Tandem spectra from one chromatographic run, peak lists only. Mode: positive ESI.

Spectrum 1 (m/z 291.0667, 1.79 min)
ProductMz  rel_int
---------------------
96.0420    5
97.9936    7
115.0041   6
130.0921   7
139.0484   5
159.0365   6
163.0306   5
175.1183   7
180.0992   5
198.0868   5
203.0574   12
221.0676   6
222.0221   5
231.0854   11
243.1516   5
245.1298   6
249.0474   5
251.0882   9
265.1011   5
267.7726   10
273.1251   5
289.0881   100

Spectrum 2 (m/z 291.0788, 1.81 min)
ProductMz  rel_int
---------------------
79.0516    5
114.0528   5
115.0066   7
131.0518   4
145.0097   5
146.0211   5
177.0418   7
207.0585   6
231.0863   16
233.0682   5
244.0637   4
245.9702   6
247.0880   9
248.0974   4
260.0437   5
265.0975   6
273.0790   5
273.1092   4
278.9100   5
289.0887   100
289.1576   5
291.0792   63

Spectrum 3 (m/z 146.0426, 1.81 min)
ProductMz  rel_int
---------------------
88.9882    3
89.0045    4
95.0255    5
99.0742    3
100.9878   7
104.0294   10
107.9481   3
113.0364   6
114.9713   3
116.9611   3
117.0283   3
125.0230   3
126.0430   14
128.9550   4
132.0537   5
133.0326   26
136.0556   3
140.9479   3
146.0414   100

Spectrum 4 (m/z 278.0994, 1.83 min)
ProductMz  rel_int
---------------------
107.0336   8
126.0881   5
149.0403   6
158.0981   5
177.0475   5
185.1040   7
189.0197   5
189.0439   6
193.9953   5
194.9958   5
196.0988   5
199.0970   6
207.0575   8
218.1095   9
246.1711   8
250.0581   5
255.9956   5
256.9019   5
258.9670   7
268.0543   6
275.1159   22
276.1140   100

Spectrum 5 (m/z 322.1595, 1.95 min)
ProductMz  rel_int
---------------------
122.0591   8
124.0994   8
126.0546   9
136.0764   9
148.0807   8
152.0408   9
160.9951   9
164.0723   35
169.0789   8
172.0750   9
182.0829   36
204.9779   10
220.1010   8
221.1267   8
251.0838   11
259.1377   13
279.0371   9
302.1613   10
303.1376   100
304.1455   18
320.1436   16
322.1564   51

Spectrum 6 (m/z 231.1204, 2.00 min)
ProductMz  rel_int
---------------------
84.0398    7
85.0998    8
111.9696   10
142.0617   8
161.0509   6
168.0775   5
172.0804   4
175.0389   5
181.0587   7
181.0992   5
202.9827   5
212.0627   5
215.0723   5
231.1195   100

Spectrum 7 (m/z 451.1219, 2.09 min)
ProductMz  rel_int
---------------------
86.0954    9
147.1112   9
152.0612   8
176.9520   10
195.0763   9
248.1533   10
265.0150   9
291.8911   10
326.0196   12
328.0785   9
331.1761   16
353.1620   9
355.0660   11
391.1439   10
406.1974   9
414.2824   9
437.0236   12
445.7639   9
448.2150   11
449.1551   9
449.2267   20
451.1230   100

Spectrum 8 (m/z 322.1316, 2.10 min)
ProductMz  rel_int
---------------------
93.0690    12
132.9578   11
140.0816   12
152.0730   12
155.1113   10
163.1180   11
170.0710   9
171.0654   10
199.0962   9
206.1050   10
210.0492   12
216.0919   10
238.8304   11
261.0187   10
261.1353   10
262.1307   14
275.1628   12
281.9735   12
293.1541   10
294.9971   14
320.1413   100
322.1308   34

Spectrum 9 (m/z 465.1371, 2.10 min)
ProductMz  rel_int
---------------------
117.0499   8
141.9582   7
151.0331   7
180.0782   7
180.8696   6
181.0170   7
227.0538   8
288.1523   7
291.1365   8
309.9371   8
348.4099   10
362.1005   7
385.1022   7
410.9990   6
416.0894   7
419.0546   8
425.2288   6
429.1245   7
460.1213   12
462.1905   7
462.2309   8
465.1389   100

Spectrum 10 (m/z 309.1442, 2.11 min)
ProductMz  rel_int
---------------------
96.0441    5
98.0600    12
103.0742   6
130.0875   5
136.0681   5
144.0626   5
146.0462   6
151.1073   5
163.0412   5
166.0856   5
186.0925   4
192.8724   4
193.8870   6
201.0910   4
204.9367   7
233.0070   4
256.1548   5
290.0331   4
305.1513   8
307.1637   100
307.2099   9
309.1467   23

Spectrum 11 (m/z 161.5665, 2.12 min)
ProductMz  rel_int
---------------------
84.9610    9
89.0592    7
98.9512    5
100.9900   16
104.0303   8
107.0512   6
113.0194   8
113.0369   19
117.0374   23
119.0025   5
119.0231   7
121.9594   8
124.9869   5
126.0448   14
127.0431   6
130.0294   6
135.0477   14
137.0436   10
139.0514   100
142.9992   6
145.0147   21
146.9570   6

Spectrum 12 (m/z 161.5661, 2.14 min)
ProductMz  rel_int
---------------------
89.0592    4
100.0285   6
100.9904   4
104.0285   12
113.0341   6
114.9483   5
117.0380   13
118.0418   8
119.0008   5
124.9874   7
126.0449   16
128.0515   9
135.0478   6
139.0518   100
139.1444   9
142.9990   4
145.0153   18
148.0553   18
149.0105   4

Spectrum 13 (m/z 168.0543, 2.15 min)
ProductMz  rel_int
---------------------
84.9579    2
103.0399   1
104.0315   3
108.0295   1
114.9674   1
117.0362   2
119.0034   2
124.0283   1
125.9846   1
126.0432   12
133.0157   2
133.0453   1
134.9918   2
139.0518   25
143.0043   1
146.0406   3
147.0379   1
148.0579   7
151.0392   1
155.0485   1
163.0309   2
168.0545   100

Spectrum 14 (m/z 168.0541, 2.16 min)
ProductMz  rel_int
---------------------
84.9604    3
91.0210    1
100.9915   2
113.0322   1
114.9688   3
117.0382   5
118.9989   1
124.0267   2
124.9847   1
126.0439   17
133.0132   2
135.0453   1
138.0488   1
139.0519   20
145.0146   2
146.0192   1
146.0391   2
148.0574   6
159.0376   1
163.0284   2
166.0739   1
168.0540   100

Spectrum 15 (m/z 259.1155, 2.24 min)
ProductMz  rel_int
---------------------
125.9973   6
137.0461   6
142.1374   4
158.0946   4
161.0937   4
167.0295   4
198.1066   4
216.0507   5
217.0929   6
223.1205   7
238.0975   6
240.1194   5
243.0779   6
249.0770   7
252.1013   6
259.1152   100

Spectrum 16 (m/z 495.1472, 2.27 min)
ProductMz  rel_int
---------------------
142.9377   7
145.0578   3
157.0084   3
173.1091   4
181.1044   4
206.1193   3
230.9319   4
311.1054   5
337.0176   4
344.1622   4
375.1937   9
376.1996   4
438.0959   4
440.1105   4
450.0098   4
463.1048   4
464.7664   4
474.9387   5
477.1895   5
493.1693   4
493.2073   5
495.1460   100

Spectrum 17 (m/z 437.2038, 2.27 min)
ProductMz  rel_int
---------------------
101.0562   10
116.0715   44
139.0384   10
166.0532   10
195.0653   34
223.0696   71
233.1499   11
272.9828   10
280.9458   10
281.1152   12
294.1422   19
296.1976   10
322.1429   100
323.1520   25
333.0856   11
349.1852   17
362.0946   10
386.8863   12
398.0932   11
412.8468   12
413.1138   10
435.1803   21

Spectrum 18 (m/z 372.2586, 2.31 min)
ProductMz  rel_int
---------------------
133.0848   46
137.0250   5
177.1111   5
183.0862   13
189.1472   6
190.1114   5
191.0772   7
191.1772   5
192.1201   5
193.0658   7
199.0815   5
209.0880   5
224.0884   7
248.1349   5
297.1689   5
308.1550   7
327.1998   100
328.2030   14
351.1564   10
354.1485   6
370.1300   5
372.2597   60

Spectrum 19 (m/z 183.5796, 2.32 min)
ProductMz  rel_int
---------------------
97.9663    6
99.0425    3
100.9900   7
104.0277   3
113.9583   3
117.0338   3
120.9927   3
124.9903   6
126.0420   30
139.0508   56
145.0168   24
148.0554   16
150.0424   4
152.0552   3
160.0534   3
161.0641   100
162.0638   17
163.0285   17
163.0619   6

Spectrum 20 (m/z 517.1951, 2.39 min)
ProductMz  rel_int
---------------------
138.0667   9
185.0509   9
204.1134   10
230.1154   8
234.0870   9
243.0046   9
257.7972   11
310.1541   8
336.1969   8
340.1549   11
386.1767   7
422.6566   10
435.2969   7
437.2361   100
438.2334   26
439.2403   10
446.9552   9
456.1394   9
490.9254   8
494.0381   9
496.2362   10
515.2234   16

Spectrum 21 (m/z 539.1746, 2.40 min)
ProductMz  rel_int
---------------------
151.8483   2
169.1047   2
185.0943   2
195.0609   2
243.0785   2
287.1387   2
313.1460   2
419.2216   13
420.2147   2
437.2341   6
438.2513   4
467.0152   2
472.2302   2
474.1320   2
520.2348   2
536.1252   2
536.2198   3
536.3111   2
537.0759   2
537.1530   6
537.1976   5
539.1761   100

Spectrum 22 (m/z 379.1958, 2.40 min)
ProductMz  rel_int
---------------------
83.0827    1
119.0452   1
135.1138   1
183.8211   1
190.1030   1
202.1110   1
208.0269   1
219.0840   1
317.3842   1
319.1363   19
320.1394   2
331.1364   1
347.1620   1
354.1983   1
362.1662   1
377.0381   2
377.0886   2
377.1419   100
377.2494   1
379.1934   17

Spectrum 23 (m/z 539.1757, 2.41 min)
ProductMz  rel_int
---------------------
77.9696    3
122.0630   3
231.1295   3
239.1498   3
254.9786   3
255.1216   3
317.1164   3
331.0954   3
336.1081   4
419.2244   15
430.1391   3
442.0912   3
477.0587   3
491.0940   4
504.6023   3
509.8696   3
523.2515   3
536.1647   4
536.2154   3
537.1504   6
537.2338   4
539.1744   100

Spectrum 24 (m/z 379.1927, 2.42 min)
ProductMz  rel_int
---------------------
84.0791    13
132.1055   5
146.0876   5
160.1065   8
160.1234   6
162.1000   7
174.0839   6
192.0968   5
213.1089   6
225.0924   5
242.0874   6
245.0984   4
265.0400   6
272.9702   5
288.1467   5
319.1360   12
320.1348   7
345.2089   5
351.0990   6
362.1573   6
377.1422   58
379.1937   100

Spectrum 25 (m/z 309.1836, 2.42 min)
ProductMz  rel_int
---------------------
96.0434    10
98.0320    9
116.0368   10
124.0747   8
143.0698   9
149.0477   9
163.1238   10
164.0605   9
180.1508   9
183.1026   9
203.0984   13
209.1291   19
213.0558   10
217.0695   10
244.0957   9
269.1704   10
284.0616   18
288.1649   12
294.1633   9
303.9737   10
307.1686   38
309.1835   100

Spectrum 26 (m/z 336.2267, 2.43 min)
ProductMz  rel_int
---------------------
84.0792    9
116.0728   8
138.0878   8
142.0854   8
146.0763   8
149.1082   9
150.1279   7
176.0726   13
179.0951   10
183.1040   7
197.0838   7
207.0563   7
217.1637   10
221.1654   9
227.1133   8
232.1327   8
266.1829   10
304.1647   9
307.1363   8
314.9932   11
334.1357   12
336.2285   100

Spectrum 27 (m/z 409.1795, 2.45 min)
ProductMz  rel_int
---------------------
127.0465   2
135.1025   1
178.0938   1
206.0748   2
211.0839   1
218.0094   2
221.0921   2
223.0757   2
235.1087   3
261.1335   2
268.0212   2
285.1181   2
290.0254   2
322.0927   2
349.0806   1
376.7792   1
391.1584   2
392.1812   1
393.2127   2
407.1880   29
407.2657   2
409.1846   100

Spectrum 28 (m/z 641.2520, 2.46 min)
ProductMz  rel_int
---------------------
89.0582    16
133.0855   24
134.0890   1
156.0112   10
157.0151   2
177.1117   9
178.1149   1
221.1387   3
271.0307   12
272.0329   2
283.1787   1
327.1987   2
371.2273   100
372.2306   16
373.2346   3

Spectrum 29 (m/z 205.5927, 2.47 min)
ProductMz  rel_int
---------------------
126.0468   7
139.0503   24
140.0544   3
145.0168   41
146.0201   3
148.0590   7
161.0190   4
161.0645   82
163.0266   28
174.0709   4
181.0416   3
183.0781   100
189.0432   19

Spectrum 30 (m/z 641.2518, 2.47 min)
ProductMz  rel_int
---------------------
89.0581    13
133.0850   20
134.0890   2
156.0111   10
177.1116   10
221.1374   3
265.1652   1
271.0322   11
272.0358   1
273.0285   1
283.1748   1
327.1991   2
371.2275   100
372.2310   17
373.2362   3

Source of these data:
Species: Homo sapiens
Mass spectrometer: maXis
Study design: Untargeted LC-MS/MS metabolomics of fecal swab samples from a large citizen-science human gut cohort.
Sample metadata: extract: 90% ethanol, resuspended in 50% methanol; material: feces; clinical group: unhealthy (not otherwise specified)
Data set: AmericanGut3K dataset
Tags: Fecal
Accession: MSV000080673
